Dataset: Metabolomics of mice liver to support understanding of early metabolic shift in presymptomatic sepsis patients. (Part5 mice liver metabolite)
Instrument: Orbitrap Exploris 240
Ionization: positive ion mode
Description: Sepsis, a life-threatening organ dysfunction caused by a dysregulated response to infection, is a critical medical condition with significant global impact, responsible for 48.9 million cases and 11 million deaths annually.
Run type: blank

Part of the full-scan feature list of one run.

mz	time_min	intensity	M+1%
182.058	5.07	2.3e4	-
217.101	5.07	2.2e4	-
280.154	5.09	2.1e4	-
160.990	5.10	3.0e4	-
187.096	5.10	2.3e4	-
98.060	5.11	3.4e4	-
179.000	5.11	2.6e4	-
129.055	5.11	2.4e4	-
149.074	5.13	2.4e4	-
297.062	5.15	2.2e4	-
210.076	5.16	3.9e4	-
212.149	5.16	2.3e4	-
217.106	5.16	2.2e4	-
157.086	5.16	2.0e4	-
187.155	5.18	4.6e4	-
129.054	5.18	2.6e4	-
236.128	5.19	3.1e5	13
114.066	5.19	8.7e4	-
119.019	5.19	2.6e4	-
254.160	5.19	2.5e4	-
83.049	5.19	2.3e4	-
115.095	5.19	2.1e4	-
125.071	5.19	1.9e4	-
517.778	5.21	3.4e4	-
294.920	5.21	3.0e4	-
499.828	5.21	2.8e4	-
495.741	5.21	2.5e4	-
481.817	5.21	2.3e4	-
386.780	5.22	2.2e4	-
89.060	5.24	3.8e5	5
173.078	5.25	9.2e4	-
168.123	5.25	7.1e4	-
129.055	5.25	3.2e4	-
114.066	5.26	9.3e4	-
264.159	5.26	5.0e4	-
206.102	5.26	2.5e4	-
563.222	5.27	3.9e5	31
165.031	5.27	2.6e5	7
127.015	5.27	3.0e4	-
269.211	5.27	2.3e4	-
